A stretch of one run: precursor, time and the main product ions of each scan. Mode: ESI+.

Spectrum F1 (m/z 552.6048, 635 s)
{"msms": [[550.625, 100], [552.605, 55], [296.334, 45], [272.292, 37], [301.326, 13], [297.320, 12], [534.597, 10], [284.332, 10], [273.304, 9], [550.547, 8], [340.394, 8], [294.324, 6], [300.334, 6], [359.229, 6], [550.472, 6], [369.232, 6], [389.151, 6], [310.314, 5], [324.324, 5], [211.192, 5], [336.355, 5], [390.224, 5], [340.354, 4]]}

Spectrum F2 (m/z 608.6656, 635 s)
{"msms": [[606.657, 100], [608.664, 96], [296.329, 47], [323.331, 28], [267.270, 28], [328.353, 17], [353.395, 15], [352.403, 15], [284.327, 14], [354.370, 14], [356.391, 12], [282.308, 12], [591.654, 12], [297.335, 11], [300.331, 10], [507.418, 9], [254.298, 8], [298.303, 8], [326.350, 8], [297.314, 8], [324.335, 8], [605.508, 8], [301.339, 7], [111.120, 7], [340.392, 7], [282.284, 7], [272.274, 6], [332.284, 6]]}

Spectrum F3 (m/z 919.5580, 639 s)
{"msms": [[591.259, 100], [592.262, 55], [677.295, 27], [678.299, 20], [919.553, 12], [477.268, 12], [531.241, 11], [659.285, 10], [476.254, 8], [503.249, 8], [679.305, 6], [593.266, 6], [559.234, 6], [560.248, 5], [536.240, 5], [563.268, 5], [661.291, 5], [520.243, 4], [591.186, 4], [609.280, 4], [680.314, 4], [521.241, 4], [476.215, 4], [887.541, 4], [902.564, 3], [365.307, 3], [659.231, 3], [293.214, 3]]}

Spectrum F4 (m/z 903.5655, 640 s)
{"msms": [[606.282, 100], [520.244, 97], [903.563, 87], [521.250, 44], [607.286, 40], [519.240, 39], [492.248, 27], [460.226, 25], [548.281, 23], [886.554, 21], [505.224, 18], [885.547, 17], [575.259, 16], [461.226, 16], [887.561, 15], [593.270, 14], [635.283, 11], [515.236, 10], [493.253, 9], [605.279, 8], [549.282, 7], [888.570, 7], [522.257, 7], [594.283, 6], [576.260, 6], [459.215, 6], [533.250, 5], [608.284, 5]]}

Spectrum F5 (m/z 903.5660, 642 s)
{"msms": [[520.246, 100], [903.568, 92], [606.284, 81], [521.248, 38], [607.287, 32], [519.237, 31], [492.250, 21], [886.563, 20], [575.268, 19], [460.225, 18], [548.274, 16], [593.276, 13], [635.288, 13], [505.224, 11], [608.288, 9], [703.347, 9], [885.555, 9], [549.278, 8], [887.569, 8], [493.251, 7], [533.252, 7], [461.227, 7], [522.251, 7], [636.286, 7], [506.227, 7], [547.266, 5], [515.248, 5], [594.282, 4]]}

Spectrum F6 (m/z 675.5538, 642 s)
{"msms": [[675.552, 100], [356.376, 2], [191.113, 2], [313.302, 1], [109.107, 1], [181.086, 1], [352.379, 1], [655.298, 1]]}

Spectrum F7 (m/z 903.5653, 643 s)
{"msms": [[520.245, 100], [606.282, 84], [903.563, 81], [607.287, 33], [521.249, 32], [519.235, 30], [492.253, 22], [548.276, 19], [886.559, 17], [460.224, 16], [593.280, 13], [635.287, 13], [505.222, 12], [887.570, 10], [575.263, 9], [547.271, 8], [461.228, 7], [608.286, 7], [703.349, 6], [515.240, 6], [493.256, 6], [549.286, 6], [459.216, 6], [506.229, 6], [522.254, 5], [605.285, 5], [578.283, 5], [533.253, 5]]}

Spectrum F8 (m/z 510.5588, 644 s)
{"msms": [[356.386, 100], [357.391, 25], [338.376, 11], [340.392, 4], [358.387, 3], [508.579, 3], [228.236, 3], [339.378, 3], [359.414, 2], [98.063, 2], [272.301, 2]]}

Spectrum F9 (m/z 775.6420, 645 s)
{"msms": [[775.643, 100], [165.060, 2], [209.199, 2], [773.585, 2], [281.049, 2], [249.042, 1], [251.195, 1], [139.119, 1], [178.096, 1], [269.137, 1], [275.234, 1]]}

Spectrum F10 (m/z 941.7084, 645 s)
{"msms": [[853.618, 100], [765.531, 62], [835.601, 44], [766.530, 37], [836.612, 34], [701.500, 34], [854.626, 33], [335.218, 29], [541.379, 27], [713.499, 22], [702.492, 21], [923.701, 21], [461.354, 21], [684.485, 17], [855.629, 17], [317.208, 16], [837.610, 16], [771.580, 15], [740.588, 15], [924.714, 14], [741.524, 14], [683.492, 13], [611.469, 13], [597.367, 12], [613.413, 12], [377.255, 11], [941.697, 11], [629.472, 11]]}

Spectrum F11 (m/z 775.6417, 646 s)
{"msms": [[775.648, 100], [285.018, 4], [301.199, 3], [195.093, 3], [215.175, 3], [642.534, 3], [98.110, 3], [221.120, 3], [384.374, 3], [223.237, 2], [397.366, 2], [754.656, 2], [184.070, 2], [395.319, 2], [588.458, 2]]}

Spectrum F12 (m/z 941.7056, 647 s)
{"msms": [[853.616, 100], [854.627, 47], [941.713, 45], [701.499, 44], [724.517, 42], [335.215, 36], [741.526, 36], [835.605, 34], [702.505, 33], [740.591, 32], [629.472, 31], [449.284, 29], [461.355, 26], [723.509, 25], [923.707, 24], [391.279, 24], [684.482, 24], [605.439, 23], [549.375, 22], [765.537, 21], [240.064, 20], [448.355, 20], [503.335, 20], [660.492, 19], [447.344, 19], [725.538, 19], [836.614, 18], [477.350, 18]]}

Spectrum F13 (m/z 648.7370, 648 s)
{"msms": [[648.736, 100], [646.719, 12], [284.317, 7], [337.255, 6], [365.190, 6], [276.933, 5], [322.342, 5], [380.308, 5], [340.403, 4], [296.326, 4], [169.108, 4]]}

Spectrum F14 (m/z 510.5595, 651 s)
{"msms": [[356.386, 100], [357.392, 27], [338.375, 11], [508.575, 4], [358.386, 3], [340.388, 3], [339.377, 3]]}

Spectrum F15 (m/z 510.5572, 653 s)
{"msms": [[356.387, 100], [357.390, 22], [338.374, 16], [340.393, 4], [300.329, 3], [510.558, 3], [156.180, 3]]}

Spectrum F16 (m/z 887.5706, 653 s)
{"msms": [[887.579, 100], [575.270, 7], [318.204, 5], [281.108, 5], [593.254, 5], [461.362, 4], [189.084, 4], [265.039, 4]]}

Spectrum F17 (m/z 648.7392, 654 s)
{"msms": [[648.735, 100], [646.724, 10], [328.341, 8], [340.388, 5], [191.103, 5], [239.092, 5], [274.092, 5], [191.079, 4], [501.470, 4], [181.082, 4], [121.094, 4], [282.199, 4], [472.925, 4]]}

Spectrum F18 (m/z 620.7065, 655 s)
{"msms": [[620.705, 100], [540.004, 14], [393.970, 9], [477.988, 7], [558.014, 7], [331.951, 5], [300.326, 5], [475.994, 4], [455.984, 4], [284.333, 4], [413.969, 3], [282.316, 3], [618.681, 3], [457.995, 2], [329.952, 2], [478.967, 2], [352.937, 2], [287.941, 2], [351.953, 2], [309.959, 2], [416.970, 2], [476.990, 2], [413.926, 1], [559.016, 1], [340.382, 1], [247.930, 1], [311.985, 1], [289.951, 1]]}

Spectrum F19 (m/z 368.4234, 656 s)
{"msms": [[368.422, 100], [366.400, 10], [193.197, 8], [195.049, 6], [156.171, 6], [238.252, 6], [277.160, 6], [280.134, 6], [237.114, 6], [321.296, 6], [198.074, 5], [238.152, 5], [325.131, 5]]}

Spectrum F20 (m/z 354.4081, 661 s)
{"msms": [[354.408, 100], [300.325, 29], [301.333, 3], [282.310, 2], [310.346, 1], [283.316, 1]]}

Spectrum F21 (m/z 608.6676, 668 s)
{"msms": [[608.665, 100], [606.654, 70], [352.391, 53], [296.333, 46], [282.313, 30], [284.297, 24], [356.390, 17], [323.333, 13], [296.293, 13], [328.356, 12], [324.330, 11], [339.380, 9], [267.269, 8], [310.307, 7], [324.360, 7], [300.328, 7], [111.122, 7], [590.657, 7], [284.335, 6], [338.375, 6], [268.300, 6], [326.380, 6], [520.574, 6], [606.525, 5], [325.332, 5], [560.617, 5], [286.309, 5], [399.292, 5]]}

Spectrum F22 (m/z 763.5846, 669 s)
{"msms": [[451.352, 100], [675.499, 33], [452.355, 31], [335.223, 30], [247.131, 30], [393.347, 17], [411.365, 15], [763.584, 15], [195.101, 12], [676.495, 12], [175.108, 10], [435.349, 10], [102.136, 10], [523.367, 9], [317.289, 8], [207.104, 7], [436.365, 7], [510.375, 7], [161.134, 7], [317.204, 7], [135.125, 7], [579.433, 7], [253.195, 7], [146.109, 6], [746.585, 6], [731.554, 6], [538.375, 5], [337.246, 5]]}

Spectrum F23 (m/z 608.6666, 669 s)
{"msms": [[608.666, 100], [606.671, 56], [296.326, 27], [352.394, 27], [282.313, 23], [267.266, 17], [323.333, 16], [328.356, 14], [353.400, 13], [284.300, 13], [283.314, 12], [356.392, 11], [299.313, 10], [300.327, 8], [590.653, 7], [354.392, 7], [282.285, 6], [296.294, 6], [324.328, 6], [465.272, 5], [341.409, 5], [233.119, 5], [520.582, 5], [286.304, 5], [279.024, 5], [313.371, 5], [386.225, 5], [256.244, 4]]}

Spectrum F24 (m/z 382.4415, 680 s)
{"msms": [[382.440, 100], [380.413, 8]]}

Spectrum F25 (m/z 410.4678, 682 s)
{"msms": [[410.470, 100], [394.442, 11], [352.378, 11], [395.451, 9], [198.221, 7], [356.393, 6], [279.169, 6], [408.274, 6], [200.029, 6], [300.312, 6]]}

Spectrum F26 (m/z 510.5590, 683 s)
{"msms": [[356.387, 100], [357.392, 31], [338.375, 17], [272.287, 9], [340.390, 7], [283.262, 7], [282.315, 5], [102.135, 4], [341.399, 4], [300.328, 4], [338.330, 4], [256.270, 4], [238.151, 3], [508.550, 3], [508.578, 3], [507.337, 3], [210.131, 3], [109.106, 3], [149.995, 3], [326.338, 3], [339.374, 3], [427.318, 3], [181.067, 2], [273.308, 2], [467.547, 2], [200.001, 2], [325.371, 2], [508.330, 2]]}

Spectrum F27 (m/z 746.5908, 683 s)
{"msms": [[678.605, 100], [679.606, 57], [680.620, 10], [661.526, 6], [678.453, 4], [192.101, 4], [297.160, 4], [685.636, 4], [167.063, 4], [317.205, 4], [125.093, 4], [253.263, 4], [453.217, 4], [158.964, 3], [251.122, 3], [615.365, 3], [217.119, 3]]}

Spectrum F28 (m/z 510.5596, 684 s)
{"msms": [[356.388, 100], [338.378, 32], [357.394, 24], [510.560, 18], [340.397, 14], [358.394, 8], [300.331, 8], [339.378, 7], [272.297, 6], [508.552, 6], [273.268, 5], [256.263, 5], [100.120, 5], [310.340, 5], [328.368, 4], [341.407, 3], [342.197, 3], [434.472, 3], [156.159, 3], [384.419, 3], [357.329, 3], [231.247, 3], [283.266, 3], [324.343, 3], [134.076, 3], [321.205, 3], [352.382, 3], [324.321, 3]]}

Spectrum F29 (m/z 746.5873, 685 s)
{"msms": [[678.606, 100], [679.605, 29], [680.595, 11], [353.227, 8], [743.582, 7], [335.218, 6], [279.234, 5], [255.202, 4], [381.353, 4], [744.608, 4], [151.097, 4], [420.455, 3], [317.215, 3], [631.496, 3], [700.572, 3], [157.109, 3], [421.368, 3], [677.575, 3], [149.058, 3], [464.219, 3], [253.121, 3], [317.279, 3], [413.223, 3]]}

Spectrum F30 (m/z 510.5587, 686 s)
{"msms": [[356.389, 100], [357.395, 41], [338.378, 19], [339.380, 17], [272.300, 16], [340.394, 11], [356.342, 8], [283.268, 6], [254.281, 6], [358.390, 5], [109.105, 4], [508.548, 4], [97.104, 4], [333.014, 4], [508.577, 4], [421.210, 4], [490.451, 3], [228.236, 3], [170.197, 3], [368.398, 3], [257.281, 3]]}

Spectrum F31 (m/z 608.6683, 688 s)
{"msms": [[608.668, 100], [282.278, 89], [310.310, 80], [606.682, 76], [606.659, 63], [299.308, 46], [352.399, 31], [284.297, 23], [267.273, 20], [297.333, 20], [327.336, 17], [311.313, 16], [323.334, 16], [590.661, 15], [324.330, 15], [281.293, 15], [328.357, 15], [591.671, 15], [356.389, 14], [309.316, 13], [353.401, 12], [296.338, 12], [300.319, 11], [286.311, 11], [97.108, 11], [329.359, 10], [285.297, 10], [283.279, 9]]}

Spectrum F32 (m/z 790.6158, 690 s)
{"msms": [[722.624, 100], [723.628, 44], [420.270, 30], [724.637, 13], [421.270, 12], [124.093, 4], [745.625, 2], [301.212, 2], [722.972, 2], [744.027, 2], [201.087, 2], [379.235, 2]]}

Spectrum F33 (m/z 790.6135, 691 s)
{"msms": [[722.623, 100], [723.625, 69], [420.267, 31], [724.647, 11], [421.266, 6], [124.093, 4], [146.016, 3], [402.264, 2], [104.014, 2], [176.034, 2], [323.267, 2], [723.523, 2]]}

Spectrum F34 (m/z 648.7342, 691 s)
{"msms": [[648.734, 100], [646.729, 14], [328.352, 8], [646.692, 8], [521.585, 6], [282.321, 5], [123.119, 5], [284.329, 5], [312.333, 5], [133.974, 5], [340.379, 5], [300.285, 5], [256.172, 5], [367.422, 5], [193.085, 4], [559.402, 4], [583.536, 4], [341.407, 4]]}

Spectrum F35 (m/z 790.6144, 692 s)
{"msms": [[722.627, 100], [723.626, 56], [420.268, 30], [724.636, 11], [421.268, 8], [403.263, 3], [240.089, 3], [337.243, 2], [120.992, 2], [271.222, 2], [723.543, 2], [722.946, 2]]}

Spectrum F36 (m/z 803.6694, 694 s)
{"msms": [[803.672, 100], [292.068, 4], [184.080, 3], [429.295, 3], [414.211, 3], [241.998, 3], [722.622, 3], [216.053, 3], [234.028, 2], [325.206, 2], [354.415, 2], [256.032, 2], [739.674, 2], [219.053, 2], [320.053, 2], [436.242, 2], [357.268, 2], [357.225, 2], [732.576, 2], [491.398, 2]]}

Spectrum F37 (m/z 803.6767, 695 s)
{"msms": [[803.675, 100], [722.651, 2], [544.382, 1], [729.566, 1], [216.037, 1], [246.033, 1], [251.161, 1], [274.053, 1], [493.376, 1], [293.173, 1], [262.069, 1], [175.961, 1], [195.002, 1], [201.043, 1], [470.795, 1], [550.474, 1], [394.822, 1], [375.220, 1], [184.079, 1], [687.559, 1], [746.545, 1], [801.656, 1]]}

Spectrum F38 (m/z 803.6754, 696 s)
{"msms": [[803.674, 100], [272.069, 1], [108.096, 1], [549.463, 1], [673.469, 1], [138.959, 1], [415.137, 1], [722.632, 1], [320.150, 1], [281.159, 1], [434.203, 1], [184.032, 1], [250.025, 1], [326.180, 1], [175.979, 1], [266.153, 1], [622.483, 1], [787.631, 1]]}

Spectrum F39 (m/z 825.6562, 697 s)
{"msms": [[825.658, 100], [193.059, 6], [171.080, 6], [324.145, 6], [758.655, 5], [389.280, 5]]}

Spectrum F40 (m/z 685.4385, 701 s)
{"msms": [[685.434, 100], [448.197, 7], [140.117, 6], [182.086, 6], [496.267, 6], [545.364, 5], [203.087, 5]]}

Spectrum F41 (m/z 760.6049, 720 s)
{"msms": [[692.621, 100], [693.620, 49], [694.624, 15], [714.608, 6], [365.179, 5], [388.256, 4], [301.213, 4], [233.151, 4], [625.457, 4], [440.200, 4], [692.289, 4], [695.644, 4], [289.259, 4], [339.145, 4], [545.458, 4], [693.873, 4]]}

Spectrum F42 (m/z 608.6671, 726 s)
{"msms": [[608.665, 100], [606.660, 58], [296.332, 34], [352.392, 28], [284.297, 25], [282.316, 19], [338.369, 17], [300.322, 12], [310.335, 12], [267.276, 11], [590.664, 11], [328.353, 10], [297.342, 9], [356.422, 9], [354.376, 9], [353.405, 8], [328.375, 8], [323.329, 8], [591.664, 7], [285.300, 7], [283.323, 6], [153.057, 6], [285.011, 6], [329.273, 6], [362.945, 6], [324.327, 6], [336.354, 5], [267.231, 5]]}

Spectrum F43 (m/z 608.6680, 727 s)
{"msms": [[608.667, 100], [606.680, 60], [606.654, 58], [352.392, 35], [296.330, 32], [353.401, 17], [323.335, 17], [270.314, 15], [352.356, 15], [284.298, 14], [328.353, 13], [297.338, 11], [267.267, 9], [282.310, 9], [109.109, 9], [606.552, 8], [605.677, 8], [327.337, 8], [243.023, 8], [606.600, 7], [289.235, 6], [356.394, 6], [465.007, 6], [551.632, 5], [231.028, 5], [267.105, 5], [353.255, 5], [263.128, 5]]}

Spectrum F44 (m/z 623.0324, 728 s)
{"msms": [[540.008, 100], [620.705, 87], [623.033, 75], [558.015, 39], [477.992, 34], [475.992, 28], [393.969, 23], [455.990, 17], [413.974, 16], [541.007, 13], [415.972, 13], [331.953, 10], [351.965, 9], [457.986, 7], [269.938, 6], [290.926, 6], [394.965, 5], [559.025, 5], [333.944, 5], [289.944, 5], [300.325, 5], [329.957, 5], [621.423, 5], [478.986, 4], [395.963, 4], [247.940, 4], [204.978, 4], [332.944, 4]]}

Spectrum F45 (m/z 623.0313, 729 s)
{"msms": [[623.031, 100], [540.005, 90], [477.991, 38], [558.016, 35], [620.706, 33], [455.987, 22], [393.968, 21], [475.992, 20], [413.978, 14], [415.971, 12], [331.951, 12], [541.006, 11], [351.961, 8], [395.966, 7], [290.925, 6], [287.949, 6], [289.944, 5], [391.974, 5], [457.985, 5], [311.945, 5], [353.958, 5], [329.953, 5], [559.014, 4], [493.990, 4], [416.966, 4], [476.986, 4]]}

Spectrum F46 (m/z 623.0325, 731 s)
{"msms": [[623.030, 100], [540.006, 100], [477.987, 40], [558.015, 30], [393.970, 30], [620.706, 24], [475.988, 23], [455.985, 18], [415.970, 15], [413.981, 13], [351.960, 12], [541.007, 12], [331.954, 10], [289.944, 9], [287.943, 6], [457.983, 6], [333.951, 6], [353.953, 5], [373.965, 5], [291.942, 5], [395.972, 5], [311.946, 4], [371.965, 4], [329.959, 4], [559.015, 4], [245.937, 4], [309.949, 4], [290.925, 4]]}

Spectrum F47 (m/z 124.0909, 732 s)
{"msms": [[124.091, 100], [107.067, 10], [108.083, 8], [122.089, 8], [120.083, 6], [108.064, 5]]}

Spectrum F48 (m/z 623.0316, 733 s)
{"msms": [[540.005, 100], [623.032, 91], [477.989, 36], [558.019, 27], [475.994, 22], [620.706, 21], [455.985, 17], [393.971, 15], [415.970, 14], [331.955, 12], [413.978, 11], [541.011, 10], [351.960, 7], [289.946, 7], [226.950, 6], [457.991, 5], [216.925, 5], [353.954, 5], [478.990, 5], [245.933, 5], [329.960, 5], [559.021, 4], [414.971, 4], [125.996, 4], [291.939, 4], [333.948, 4], [269.934, 3], [391.974, 3]]}

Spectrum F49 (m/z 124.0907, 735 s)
{"msms": [[124.092, 100], [107.067, 11], [122.102, 11], [121.097, 2], [109.073, 2]]}

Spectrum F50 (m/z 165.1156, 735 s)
{"msms": [[124.092, 100], [107.065, 59], [163.101, 41], [125.090, 19], [123.099, 12], [109.085, 11], [104.056, 7], [123.083, 7], [133.062, 7], [148.090, 7], [123.064, 6], [98.106, 6], [138.116, 6], [121.084, 6], [135.098, 6], [139.124, 6], [149.088, 5], [106.058, 5], [136.090, 5]]}

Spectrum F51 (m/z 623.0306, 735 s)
{"msms": [[540.007, 100], [623.031, 96], [477.988, 35], [558.015, 29], [393.970, 26], [455.987, 19], [475.993, 19], [331.956, 15], [413.979, 14], [541.010, 14], [415.978, 12], [620.706, 9], [351.958, 9], [353.961, 7], [289.941, 7], [349.967, 6], [267.943, 6], [269.938, 6], [411.982, 5], [125.996, 5], [457.989, 5], [333.947, 5], [204.974, 4], [539.935, 4], [292.923, 4]]}

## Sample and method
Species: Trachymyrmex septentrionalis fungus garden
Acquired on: maXis
Extract: dichloromethane:methanol 2:1
Material: fungus garden
Treatment: untreated (dry)
Time: day 0
Study: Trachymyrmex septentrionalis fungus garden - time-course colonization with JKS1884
